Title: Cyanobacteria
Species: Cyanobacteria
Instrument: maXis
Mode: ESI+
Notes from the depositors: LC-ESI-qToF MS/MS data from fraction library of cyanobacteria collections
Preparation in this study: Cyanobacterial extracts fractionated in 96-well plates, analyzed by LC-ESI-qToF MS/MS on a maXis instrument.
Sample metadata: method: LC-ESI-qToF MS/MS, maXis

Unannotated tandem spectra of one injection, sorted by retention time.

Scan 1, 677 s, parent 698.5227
107.9648 | 9%
158.9612 | 27%
221.8815 | 8%
226.9516 | 100%
227.9667 | 11%
243.9461 | 10%
252.8835 | 10%
263.1210 | 8%
281.9988 | 9%
294.9360 | 8%
311.3011 | 10%
326.2041 | 9%
334.2755 | 11%
345.1500 | 10%
362.9281 | 20%
364.9271 | 11%
380.8231 | 9%
381.0484 | 8%
402.9522 | 8%
422.8780 | 16%
430.9116 | 60%
447.9178 | 9%
456.8441 | 9%
494.5647 | 12%
498.9118 | 34%
533.8124 | 9%
556.8417 | 10%
558.8628 | 16%
566.8909 | 44%
582.8673 | 8%
634.8836 | 18%
641.5482 | 8%
679.4697 | 11%
696.0045 | 11%
696.2435 | 10%
696.5009 | 10%

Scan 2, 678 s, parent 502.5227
90.9755 | 14%
97.9033 | 14%
158.9636 | 19%
184.8912 | 30%
226.9525 | 100%
227.9574 | 38%
229.9692 | 17%
263.1243 | 13%
268.2948 | 15%
297.0072 | 15%
302.9768 | 17%
320.8607 | 44%
320.9245 | 14%
321.8734 | 16%
343.8389 | 14%
353.0995 | 15%
362.9282 | 14%
363.9346 | 13%
367.0668 | 18%
388.8515 | 23%
400.7065 | 16%
418.8813 | 13%
420.2264 | 16%
422.2726 | 14%
430.9065 | 21%
437.1520 | 14%
439.1531 | 22%
460.2916 | 16%
475.5075 | 15%
479.2771 | 15%
498.6063 | 18%
499.2705 | 17%
499.3645 | 22%
500.3096 | 13%
500.3702 | 14%
500.5159 | 44%

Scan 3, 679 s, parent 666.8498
146.1114 | 17%
158.9639 | 49%
192.0228 | 13%
226.9504 | 88%
230.9268 | 17%
246.0851 | 14%
268.9631 | 19%
283.2635 | 14%
284.8465 | 14%
311.3012 | 14%
329.2339 | 16%
352.8341 | 16%
359.2172 | 15%
362.9248 | 100%
367.1087 | 19%
367.2422 | 16%
430.9133 | 44%
441.2466 | 14%
465.8886 | 15%
498.1310 | 21%
498.9530 | 16%
566.8937 | 16%
582.7810 | 14%
585.3780 | 16%
588.0629 | 16%
596.9318 | 14%
599.5358 | 14%
609.3990 | 14%
618.7386 | 15%
636.4105 | 16%
663.4671 | 15%
663.5328 | 16%
663.5823 | 17%
664.4258 | 18%
664.5575 | 26%
664.9312 | 32%

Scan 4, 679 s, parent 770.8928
90.9776 | 8%
158.9638 | 44%
174.9395 | 7%
206.0869 | 7%
226.9516 | 100%
227.2016 | 7%
227.9507 | 14%
232.2021 | 9%
248.1282 | 8%
280.8943 | 7%
294.9404 | 9%
336.9191 | 8%
336.9557 | 9%
343.9429 | 8%
354.8899 | 7%
362.9269 | 41%
364.9355 | 9%
401.1615 | 9%
417.0026 | 10%
430.9149 | 73%
433.2830 | 10%
498.9026 | 78%
499.9044 | 9%
501.9855 | 9%
507.1349 | 9%
566.8951 | 50%
567.8940 | 12%
606.3778 | 7%
610.2502 | 8%
634.8801 | 35%
700.5099 | 8%
702.8622 | 23%
734.3268 | 8%
768.5152 | 7%
768.6020 | 12%
768.6528 | 9%

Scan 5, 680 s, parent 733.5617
100.0595 | 13%
103.9990 | 12%
158.9645 | 24%
226.9532 | 100%
227.9642 | 19%
242.9272 | 15%
257.1391 | 12%
294.9468 | 27%
319.2589 | 14%
320.8609 | 15%
326.3414 | 14%
329.2561 | 26%
339.2242 | 17%
348.8576 | 13%
356.9396 | 13%
362.9275 | 29%
372.1634 | 15%
430.9162 | 71%
432.9167 | 13%
433.2871 | 13%
463.1188 | 12%
498.9046 | 30%
522.6269 | 12%
527.8853 | 16%
566.8912 | 33%
573.5235 | 12%
667.0173 | 12%
669.4667 | 13%
674.0562 | 15%
681.6567 | 15%
698.4871 | 17%
699.0107 | 14%
699.4963 | 12%
702.8768 | 12%
711.4866 | 15%
718.9799 | 12%

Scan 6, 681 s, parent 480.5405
101.9052 | 12%
102.0900 | 11%
145.1366 | 11%
228.2327 | 33%
229.2371 | 27%
230.2351 | 13%
234.1832 | 13%
238.2540 | 12%
256.2629 | 100%
256.3067 | 15%
258.0907 | 12%
265.9761 | 11%
270.2773 | 11%
271.3189 | 14%
277.1745 | 13%
284.2906 | 12%
295.0286 | 12%
343.1238 | 11%
351.6730 | 14%
354.3875 | 12%
372.1708 | 14%
382.3086 | 11%
389.4542 | 11%
404.3961 | 13%
409.7682 | 11%
410.4815 | 12%
427.9187 | 19%
435.4684 | 11%
439.3806 | 11%
441.2889 | 19%
444.9039 | 11%
464.5242 | 12%
472.1207 | 13%
477.4820 | 18%
478.1413 | 11%

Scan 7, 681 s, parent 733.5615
90.9775 | 12%
101.1192 | 14%
158.9400 | 16%
158.9658 | 57%
159.9678 | 19%
226.9510 | 100%
228.2044 | 13%
229.2066 | 11%
248.2064 | 12%
251.1117 | 12%
258.2794 | 16%
294.9308 | 13%
310.9084 | 14%
320.8714 | 12%
323.1818 | 13%
352.8981 | 26%
355.2079 | 14%
362.9251 | 57%
407.8048 | 14%
425.1446 | 14%
430.9088 | 49%
431.9127 | 14%
480.5188 | 20%
494.5524 | 14%
498.8980 | 14%
566.8911 | 22%
607.4805 | 15%
613.5184 | 13%
628.4094 | 14%
648.4208 | 12%
664.5471 | 16%
692.8573 | 13%
698.4988 | 14%
698.9861 | 26%
699.4776 | 15%
731.5841 | 13%

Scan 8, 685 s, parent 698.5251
115.1095 | 6%
158.9624 | 12%
226.9512 | 100%
349.1769 | 6%
362.9249 | 26%
404.9443 | 6%
430.8668 | 6%
430.9159 | 61%
462.2536 | 6%
462.8528 | 6%
463.8594 | 6%
481.2791 | 6%
490.8506 | 6%
495.2574 | 6%
498.9013 | 17%
508.1520 | 6%
566.8891 | 43%
627.8455 | 6%
629.0898 | 6%
634.8721 | 12%
637.5811 | 7%
669.4702 | 6%
680.1396 | 6%
691.4741 | 6%
693.1548 | 6%
694.6488 | 6%
695.3308 | 6%
695.7244 | 6%
696.0110 | 6%
696.5108 | 10%
697.0215 | 20%

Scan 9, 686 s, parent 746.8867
158.9637 | 8%
172.1148 | 9%
184.8932 | 9%
194.1271 | 8%
226.9540 | 22%
243.1720 | 11%
252.8742 | 8%
295.9486 | 11%
307.1686 | 9%
336.9224 | 9%
337.8288 | 8%
342.1254 | 8%
371.1539 | 8%
375.2018 | 10%
389.8390 | 8%
447.9561 | 8%
456.8572 | 10%
472.9059 | 12%
481.5236 | 8%
491.3018 | 18%
505.4999 | 9%
523.7642 | 8%
524.8276 | 9%
548.4824 | 8%
592.8163 | 8%
616.0640 | 8%
661.4775 | 8%
705.3524 | 8%
709.3800 | 100%
709.6557 | 10%
710.3900 | 31%
710.8596 | 8%
711.3895 | 18%
743.4066 | 8%
744.4879 | 10%
744.8256 | 25%

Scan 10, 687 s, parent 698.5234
158.9661 | 20%
187.1102 | 8%
188.1378 | 7%
221.1232 | 7%
222.9706 | 7%
226.9519 | 100%
242.9235 | 7%
263.7603 | 7%
284.9100 | 7%
290.2384 | 7%
294.9394 | 12%
308.8655 | 7%
362.9275 | 27%
365.9692 | 7%
430.9125 | 70%
431.8456 | 7%
494.1236 | 7%
496.9295 | 6%
498.8965 | 46%
545.4658 | 10%
563.2224 | 7%
566.0264 | 7%
566.8893 | 41%
618.2531 | 8%
628.8921 | 8%
632.7956 | 8%
634.8781 | 13%
659.0477 | 8%
683.3497 | 8%
685.2098 | 7%
687.9716 | 7%
696.4479 | 10%
696.5087 | 8%
696.6592 | 14%
696.8786 | 8%
697.0099 | 7%

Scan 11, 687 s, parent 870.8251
124.9996 | 9%
148.9318 | 8%
158.9655 | 10%
226.9524 | 100%
242.9328 | 8%
294.9377 | 16%
310.9183 | 8%
325.7512 | 9%
362.7519 | 11%
362.9265 | 15%
369.1893 | 9%
379.9341 | 9%
418.0220 | 9%
420.7892 | 8%
420.8177 | 9%
429.1825 | 10%
430.9099 | 29%
431.9283 | 15%
437.1717 | 13%
447.8881 | 8%
449.3085 | 8%
465.2956 | 9%
535.9153 | 10%
566.8268 | 10%
566.8915 | 22%
569.4355 | 9%
575.6064 | 8%
617.4666 | 9%
634.8646 | 12%
672.3608 | 13%
698.9815 | 10%
700.8873 | 8%
702.8597 | 10%
702.9487 | 9%
771.2691 | 8%
849.3095 | 9%

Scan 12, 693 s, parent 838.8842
119.8986 | 6%
159.0089 | 6%
223.0733 | 5%
227.0100 | 100%
228.0129 | 6%
229.0101 | 5%
295.0177 | 13%
305.2421 | 6%
329.1532 | 5%
341.3972 | 5%
360.4242 | 5%
363.0234 | 18%
364.0302 | 5%
365.0182 | 5%
369.3658 | 5%
371.2616 | 5%
389.9478 | 6%
431.0256 | 22%
448.0174 | 5%
489.4545 | 7%
499.0327 | 16%
500.0434 | 5%
564.6867 | 6%
567.0347 | 26%
567.1215 | 6%
586.6285 | 5%
635.0380 | 29%
636.1892 | 5%
674.9227 | 6%
695.2748 | 5%
703.0573 | 18%
704.0609 | 6%
771.0583 | 12%
809.8859 | 5%
836.2413 | 5%
836.7363 | 6%

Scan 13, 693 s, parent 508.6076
159.0087 | 36%
162.9758 | 34%
227.0067 | 64%
253.2912 | 42%
303.0658 | 52%
306.9818 | 35%
315.3102 | 36%
329.3338 | 35%
339.2384 | 38%
339.4217 | 37%
365.2311 | 41%
371.2636 | 49%
371.9829 | 35%
372.2624 | 35%
373.3083 | 38%
374.9911 | 39%
429.1294 | 33%
438.3434 | 42%
439.2591 | 100%
444.4271 | 48%
446.3802 | 41%
446.7167 | 35%
453.9726 | 36%
468.8150 | 39%
469.4713 | 27%
493.5226 | 50%
505.6515 | 47%
506.4278 | 44%
506.7020 | 50%

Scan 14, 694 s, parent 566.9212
55.9033 | 5%
91.0257 | 5%
96.8894 | 4%
143.0516 | 5%
159.0468 | 27%
190.1495 | 5%
226.9632 | 4%
227.0697 | 78%
252.1641 | 6%
274.1189 | 5%
295.0931 | 34%
296.1009 | 4%
316.3615 | 5%
363.1164 | 100%
364.1186 | 10%
431.1389 | 57%
432.1357 | 13%
482.0533 | 5%
499.1663 | 9%
502.7989 | 4%
510.8109 | 5%
520.8456 | 9%
522.8463 | 7%
523.0524 | 6%
524.8657 | 4%
527.6877 | 4%
533.1398 | 4%
549.8589 | 5%
560.5287 | 5%
563.9033 | 4%
564.1443 | 4%
564.8865 | 7%

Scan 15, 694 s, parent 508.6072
228.0732 | 49%
244.0720 | 32%
253.1069 | 33%
289.3255 | 34%
305.1407 | 39%
343.9992 | 34%
371.3563 | 57%
424.2902 | 31%
439.3745 | 38%
464.7641 | 100%
480.7562 | 32%
506.8315 | 43%
508.6033 | 26%

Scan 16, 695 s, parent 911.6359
159.0038 | 16%
198.1389 | 15%
212.1546 | 15%
227.0106 | 29%
255.1849 | 21%
257.2008 | 15%
271.1878 | 17%
299.3188 | 11%
316.2267 | 14%
330.2596 | 14%
343.2708 | 15%
343.3090 | 16%
359.3061 | 11%
363.0175 | 17%
387.2979 | 21%
387.3526 | 32%
389.3513 | 14%
403.3524 | 15%
415.3648 | 11%
431.0277 | 17%
431.3925 | 25%
432.0334 | 13%
434.3282 | 14%
447.3858 | 20%
475.4302 | 20%
519.4633 | 11%
522.7291 | 23%
571.0155 | 15%
754.6589 | 13%
771.0424 | 11%
781.6950 | 20%
796.7180 | 100%
797.7215 | 27%
798.7256 | 12%
909.7839 | 16%
909.8920 | 12%

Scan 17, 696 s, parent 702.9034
46.0129 | 8%
117.0975 | 9%
159.0055 | 34%
160.0396 | 10%
227.0110 | 100%
267.0233 | 7%
291.1731 | 10%
295.0122 | 8%
304.2802 | 7%
312.0221 | 9%
363.0193 | 44%
364.0173 | 8%
379.0140 | 7%
415.3527 | 8%
431.0281 | 79%
432.0323 | 9%
450.5240 | 7%
454.2957 | 7%
477.3478 | 7%
499.0288 | 19%
499.5103 | 7%
500.0252 | 8%
566.5396 | 9%
567.0331 | 25%
568.0411 | 9%
582.4721 | 7%
624.6968 | 8%
635.0504 | 8%
669.6594 | 7%
698.6702 | 8%
698.8175 | 8%
699.1755 | 18%
699.6824 | 17%
700.1588 | 7%
700.6643 | 9%
700.7286 | 14%

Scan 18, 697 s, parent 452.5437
132.0012 | 76%
164.9740 | 55%
179.0374 | 55%
184.9305 | 58%
189.0426 | 75%
191.0317 | 52%
227.0098 | 100%
228.2908 | 60%
230.9900 | 67%
252.9305 | 61%
310.0633 | 84%
345.3030 | 61%
354.2547 | 60%
371.2667 | 40%
386.2801 | 60%
389.2686 | 52%
412.3644 | 54%
413.3840 | 60%

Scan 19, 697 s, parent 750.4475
80.8747 | 8%
123.9775 | 9%
159.0063 | 14%
227.0112 | 14%
242.9852 | 9%
295.0163 | 9%
295.0851 | 9%
299.0811 | 11%
343.2166 | 9%
344.0356 | 9%
405.0217 | 9%
416.9886 | 10%
422.9989 | 9%
461.9888 | 10%
494.6645 | 9%
532.0083 | 9%
547.0925 | 9%
548.6045 | 13%
619.1971 | 8%
635.0621 | 12%
638.4459 | 10%
684.9341 | 9%
693.7441 | 8%
695.5206 | 11%
695.8792 | 8%
709.5639 | 100%
710.5740 | 41%
711.5693 | 44%
712.5628 | 35%
727.5914 | 9%
747.0421 | 22%
747.7264 | 23%
747.8068 | 9%
748.0450 | 23%
748.7378 | 18%
748.7888 | 13%

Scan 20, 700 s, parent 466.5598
159.0466 | 47%
192.0751 | 42%
227.0690 | 100%
235.2555 | 54%
265.1660 | 43%
363.1218 | 55%
400.4913 | 51%
402.1740 | 45%
408.3488 | 55%
445.5114 | 45%
463.7216 | 53%
464.0003 | 43%
464.5321 | 49%
464.7497 | 36%

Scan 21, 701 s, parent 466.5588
149.1014 | 41%
159.0497 | 70%
227.0686 | 100%
265.1078 | 38%
295.0945 | 46%
302.2961 | 31%
335.1041 | 36%
397.3128 | 50%
410.4716 | 48%
418.4138 | 51%
425.0193 | 39%
434.2859 | 38%
463.5258 | 42%
464.5579 | 39%

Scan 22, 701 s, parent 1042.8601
159.0446 | 18%
201.0531 | 10%
214.9649 | 9%
227.0684 | 100%
228.0757 | 9%
295.0883 | 11%
337.1075 | 8%
363.1175 | 56%
378.3983 | 9%
379.0995 | 10%
431.1365 | 25%
499.1593 | 20%
505.1123 | 10%
535.6264 | 11%
567.1870 | 22%
673.8715 | 8%
693.1777 | 9%
703.2336 | 12%
750.9314 | 10%
771.2460 | 30%
773.2706 | 10%
805.2523 | 21%
805.3823 | 10%
839.2732 | 18%
839.3262 | 15%
899.2302 | 11%
907.3042 | 16%
908.2941 | 10%
917.5214 | 9%
941.3083 | 14%
946.3288 | 10%
975.3041 | 10%
975.3742 | 11%
977.3169 | 11%
1038.1211 | 9%
1038.5573 | 10%

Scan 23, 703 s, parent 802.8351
135.0412 | 10%
136.1432 | 8%
146.1592 | 16%
146.1854 | 8%
156.1830 | 11%
159.0042 | 32%
160.0116 | 9%
227.0098 | 100%
244.0148 | 10%
271.1560 | 10%
295.0121 | 13%
311.0872 | 8%
335.2655 | 8%
347.8852 | 8%
363.0226 | 22%
364.0287 | 16%
371.3230 | 8%
406.0352 | 8%
431.0226 | 57%
443.3956 | 8%
444.4188 | 8%
447.4658 | 9%
448.0091 | 7%
464.9533 | 8%
499.0351 | 22%
523.6176 | 9%
544.5765 | 10%
555.9819 | 8%
567.0460 | 23%
568.0474 | 8%
626.0198 | 8%
634.7494 | 8%
635.0415 | 10%
741.8377 | 7%
769.8071 | 8%
799.8300 | 13%

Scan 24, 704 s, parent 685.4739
158.9607 | 35%
173.1603 | 29%
185.1337 | 28%
200.1702 | 29%
226.9498 | 100%
362.9241 | 51%
400.2559 | 29%
499.8905 | 33%
520.6118 | 34%
566.8854 | 31%
615.4454 | 33%
635.5514 | 33%
649.4222 | 29%
652.6108 | 29%
665.4654 | 42%
676.6007 | 32%
681.5869 | 34%
683.4337 | 58%

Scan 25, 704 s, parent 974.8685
120.0372 | 7%
158.9628 | 7%
216.9177 | 7%
217.1346 | 6%
226.9513 | 100%
268.9597 | 8%
294.9330 | 21%
309.1697 | 7%
311.2094 | 7%
313.2031 | 8%
319.1547 | 8%
347.1562 | 9%
362.9303 | 26%
430.9156 | 25%
439.1667 | 7%
467.5489 | 7%
485.2721 | 7%
494.5716 | 7%
495.5668 | 7%
498.9059 | 11%
499.9128 | 7%
506.1880 | 7%
508.5751 | 6%
541.8788 | 7%
566.8859 | 14%
570.8797 | 8%
634.8734 | 16%
670.1795 | 7%
702.8617 | 17%
703.8756 | 8%
734.5508 | 7%
838.8445 | 17%
898.7696 | 7%
906.8103 | 8%
941.3206 | 7%
961.6688 | 7%

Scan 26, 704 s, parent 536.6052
149.1625 | 58%
189.0532 | 56%
200.9593 | 75%
226.9476 | 91%
227.0989 | 75%
227.9574 | 55%
254.2864 | 100%
258.2850 | 58%
267.9652 | 45%
270.3140 | 48%
282.3036 | 47%
284.2986 | 97%
285.2996 | 62%
336.9316 | 39%
362.9223 | 73%
373.0456 | 48%
380.3839 | 49%
382.7668 | 62%
400.2599 | 52%
453.7778 | 47%
465.7862 | 48%
469.3217 | 45%
469.3519 | 58%
470.3268 | 51%
492.5527 | 62%
494.5344 | 49%
503.3089 | 56%
520.0715 | 66%
533.3337 | 66%
533.8314 | 65%
534.3223 | 57%
534.8329 | 53%

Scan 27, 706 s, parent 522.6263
90.9752 | 21%
150.0312 | 24%
184.8850 | 21%
186.8894 | 23%
226.9487 | 26%
268.2985 | 48%
270.2812 | 20%
270.3165 | 75%
298.2010 | 26%
298.3054 | 27%
298.3522 | 26%
362.9255 | 19%
372.6531 | 20%
385.8793 | 20%
399.2010 | 23%
405.8724 | 26%
408.1769 | 19%
427.7605 | 23%
434.3295 | 20%
464.3808 | 31%
465.5436 | 27%
480.5191 | 22%
486.2363 | 23%
487.1987 | 24%
489.7883 | 24%
502.3175 | 22%
504.3891 | 25%
506.0217 | 24%
506.5321 | 22%
507.1772 | 34%
515.1360 | 21%
518.3296 | 28%
519.1761 | 20%
520.3043 | 24%
520.5752 | 100%
520.8289 | 21%

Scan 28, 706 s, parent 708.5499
129.9896 | 5%
158.9667 | 8%
200.9505 | 4%
226.9478 | 10%
227.9540 | 4%
362.9421 | 4%
371.1578 | 12%
386.2547 | 5%
425.8734 | 4%
430.9106 | 6%
439.1984 | 33%
439.2510 | 5%
440.2065 | 13%
451.3514 | 5%
495.2624 | 100%
495.3420 | 6%
496.2688 | 30%
496.6738 | 5%
497.2746 | 6%
551.3246 | 67%
552.3327 | 23%
553.3418 | 6%
585.5785 | 5%
607.3914 | 18%
607.4632 | 4%
608.3902 | 7%
609.3950 | 5%
610.4144 | 4%
663.4504 | 70%
664.4501 | 45%
665.4678 | 11%
665.5377 | 5%
666.4745 | 4%
705.4730 | 6%
705.5181 | 4%
705.5497 | 9%

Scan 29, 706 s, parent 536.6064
182.8956 | 47%
214.2206 | 48%
223.1276 | 55%
226.9531 | 49%
268.9593 | 42%
282.2858 | 73%
282.3188 | 34%
284.2952 | 100%
285.2992 | 53%
331.2471 | 45%
340.3487 | 46%
367.0085 | 54%
400.2872 | 63%
470.0283 | 55%
471.3321 | 49%
492.5535 | 48%
533.5526 | 81%
533.6501 | 46%
533.8156 | 58%
534.5678 | 76%

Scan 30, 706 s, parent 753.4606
94.0683 | 11%
158.9620 | 8%
226.9508 | 15%
227.9570 | 6%
306.8990 | 5%
360.9871 | 5%
362.9237 | 5%
388.2126 | 5%
388.8441 | 5%
418.7823 | 5%
419.2508 | 6%
423.1633 | 5%
430.9232 | 6%
466.2351 | 5%
479.0753 | 4%
495.5701 | 7%
541.3315 | 5%
541.4565 | 5%
548.4525 | 5%
556.8356 | 5%
576.3693 | 5%
663.4931 | 5%
685.3420 | 5%
685.4349 | 100%
686.4337 | 38%
687.4378 | 5%
696.0264 | 6%
709.3778 | 30%
710.3842 | 27%
711.3825 | 40%
712.3868 | 9%
713.3868 | 7%
716.4548 | 6%
750.4224 | 5%
750.5189 | 9%
751.5867 | 7%

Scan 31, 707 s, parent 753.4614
94.0688 | 5%
192.1439 | 5%
226.9520 | 8%
317.0643 | 5%
334.0751 | 4%
362.9326 | 4%
418.2376 | 5%
424.2700 | 4%
424.6841 | 6%
431.1263 | 5%
438.8791 | 4%
447.9183 | 4%
456.8309 | 5%
514.8840 | 4%
555.4381 | 5%
561.4573 | 4%
634.8741 | 4%
685.0255 | 4%
685.1713 | 4%
685.4340 | 100%
685.7966 | 5%
686.4361 | 32%
687.4366 | 5%
703.5342 | 4%
707.9537 | 4%
709.3236 | 5%
709.3804 | 19%
710.3790 | 19%
711.3770 | 34%
711.4706 | 4%
712.3905 | 6%
713.3849 | 5%
714.3696 | 4%
749.8499 | 4%
750.5865 | 5%
751.4828 | 7%

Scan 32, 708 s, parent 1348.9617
158.9645 | 5%
226.9492 | 11%
265.9625 | 6%
294.9356 | 6%
345.2162 | 5%
430.9106 | 9%
566.9057 | 5%
567.8979 | 7%
641.9489 | 5%
650.8635 | 6%
659.1292 | 6%
664.4737 | 4%
684.6870 | 5%
685.2355 | 5%
685.4330 | 100%
685.6298 | 6%
686.4409 | 61%
686.7021 | 6%
687.4394 | 12%
688.4489 | 9%
703.4323 | 6%
770.8373 | 5%
914.7933 | 5%
974.8122 | 5%
1010.6648 | 5%
1015.8210 | 4%
1045.5786 | 5%
1179.7822 | 5%
1277.7344 | 5%
1278.7518 | 6%
1279.7554 | 5%
1315.1351 | 5%
1318.4208 | 5%
1327.1637 | 6%
1345.6412 | 5%
1346.1669 | 6%

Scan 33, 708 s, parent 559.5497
158.9597 | 28%
184.8820 | 30%
200.9548 | 37%
226.9514 | 100%
233.1727 | 38%
276.9288 | 41%
283.2631 | 46%
286.9221 | 28%
310.3045 | 32%
330.8386 | 51%
335.3566 | 35%
352.9009 | 30%
353.0923 | 37%
354.9052 | 28%
357.1378 | 58%
388.3168 | 30%
419.0438 | 33%
422.8820 | 26%
426.1412 | 30%
451.6862 | 46%
516.5287 | 26%
521.4159 | 28%
525.4542 | 30%
556.5548 | 50%
557.4630 | 26%

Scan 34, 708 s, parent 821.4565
157.0906 | 9%
158.1003 | 10%
158.9773 | 9%
161.1072 | 12%
162.1262 | 22%
167.0691 | 13%
226.9501 | 56%
227.0960 | 10%
267.0995 | 9%
270.9837 | 11%
273.1862 | 11%
299.1557 | 9%
335.1307 | 13%
347.9985 | 8%
362.9190 | 31%
374.8081 | 10%
403.2435 | 8%
411.1178 | 10%
430.9610 | 11%
437.8584 | 10%
448.2333 | 10%
450.9211 | 9%
462.3597 | 8%
498.9091 | 18%
567.4759 | 9%
582.8764 | 11%
583.8734 | 10%
638.8167 | 9%
653.1195 | 8%
680.4914 | 11%
685.4335 | 100%
686.4386 | 65%
702.8746 | 12%
770.8765 | 9%
806.5576 | 9%
817.5531 | 9%

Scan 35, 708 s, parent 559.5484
85.9691 | 26%
135.0547 | 36%
198.9589 | 30%
216.9250 | 31%
219.0687 | 38%
226.9560 | 100%
240.1526 | 28%
276.1911 | 26%
285.0111 | 30%
294.9384 | 53%
317.1178 | 31%
352.8960 | 30%
354.8929 | 47%
357.1373 | 28%
362.9266 | 48%
364.9272 | 26%
388.3315 | 26%
405.9017 | 26%
407.8606 | 26%
420.8925 | 47%
427.1282 | 29%
430.9123 | 89%
431.9081 | 58%
498.8885 | 33%
505.4280 | 26%
522.5986 | 27%
524.3607 | 28%
524.8666 | 29%
541.3610 | 36%
545.5825 | 28%
555.6733 | 27%
556.5590 | 44%
557.1190 | 27%
557.3675 | 26%
557.4620 | 36%
557.9037 | 26%

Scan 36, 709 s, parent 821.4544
137.1045 | 8%
146.1162 | 8%
147.1137 | 7%
157.0814 | 8%
158.9649 | 8%
161.1038 | 14%
162.0051 | 9%
162.1310 | 14%
163.1210 | 20%
183.1007 | 8%
226.9520 | 20%
227.9637 | 7%
232.8966 | 8%
252.8773 | 7%
299.1958 | 11%
318.8708 | 7%
347.2977 | 7%
356.3490 | 8%
413.2272 | 7%
447.9033 | 11%
456.2660 | 8%
488.2232 | 7%
489.3407 | 8%
498.9022 | 9%
515.8921 | 8%
551.3287 | 7%
552.2028 | 8%
583.8768 | 7%
643.1653 | 8%
676.9669 | 12%
685.4330 | 100%
686.4401 | 57%
687.4433 | 31%
696.5273 | 7%
708.4525 | 7%
729.6307 | 7%

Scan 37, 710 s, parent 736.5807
158.9650 | 16%
226.9512 | 100%
243.9357 | 6%
249.0846 | 6%
291.2226 | 5%
294.9367 | 16%
329.3131 | 7%
362.9238 | 17%
362.9720 | 7%
363.9276 | 6%
388.8452 | 5%
430.9144 | 26%
431.9115 | 14%
498.9075 | 13%
515.8693 | 6%
522.5939 | 6%
564.9194 | 6%
566.8835 | 13%
567.9125 | 9%
583.8766 | 6%
584.9012 | 6%
600.8518 | 5%
609.3889 | 6%
610.4603 | 7%
634.8763 | 11%
665.8343 | 6%
669.2585 | 6%
669.4593 | 6%
692.8084 | 6%
699.4922 | 13%
702.8494 | 9%
711.4691 | 8%
716.5153 | 5%
732.9830 | 6%
733.0423 | 5%
734.5389 | 7%

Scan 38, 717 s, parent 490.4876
158.9609 | 41%
179.1047 | 35%
185.0792 | 28%
216.9202 | 33%
226.9476 | 27%
242.2472 | 30%
242.2781 | 35%
268.3069 | 33%
269.2759 | 25%
270.3119 | 46%
286.9013 | 28%
341.0722 | 25%
352.8180 | 26%
352.8805 | 25%
357.1356 | 26%
365.2987 | 26%
476.5305 | 40%
483.1257 | 26%
487.2503 | 27%
487.3197 | 30%
487.8128 | 35%
488.3297 | 100%
488.3890 | 18%
488.5206 | 27%
488.8296 | 34%

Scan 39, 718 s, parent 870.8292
135.0034 | 8%
158.9652 | 13%
163.0396 | 10%
226.9519 | 100%
226.9837 | 11%
243.9444 | 10%
257.8403 | 10%
270.9766 | 8%
271.1076 | 9%
294.9461 | 10%
304.2136 | 8%
327.9162 | 8%
362.9298 | 16%
374.2181 | 10%
396.9814 | 10%
430.9115 | 10%
431.3072 | 8%
431.9240 | 8%
446.5025 | 9%
489.8234 | 9%
490.4798 | 8%
498.8992 | 11%
523.5936 | 8%
540.9286 | 8%
566.8863 | 40%
567.8683 | 13%
595.4188 | 8%
624.7853 | 8%
634.8870 | 16%
686.4519 | 9%
697.8597 | 9%
737.8594 | 11%
755.5918 | 11%
830.8167 | 8%
855.8326 | 9%
866.2498 | 11%

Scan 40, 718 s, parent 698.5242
65.8995 | 6%
158.8967 | 6%
158.9636 | 11%
226.9511 | 100%
227.9450 | 6%
263.1396 | 8%
286.9148 | 6%
291.2047 | 6%
294.9460 | 7%
312.2911 | 7%
312.3192 | 7%
313.9249 | 8%
362.9268 | 44%
363.8700 | 6%
367.7407 | 7%
411.4438 | 6%
422.8808 | 8%
430.9150 | 61%
431.9232 | 9%
434.8770 | 6%
490.0612 | 6%
496.3499 | 7%
497.8363 | 6%
498.9010 | 11%
542.5915 | 7%
560.8575 | 6%
560.9471 | 6%
565.8736 | 6%
566.8795 | 31%
570.7789 | 6%
634.8760 | 15%
655.7704 | 6%
665.4011 | 7%
682.6460 | 7%
693.8439 | 5%
695.5853 | 6%
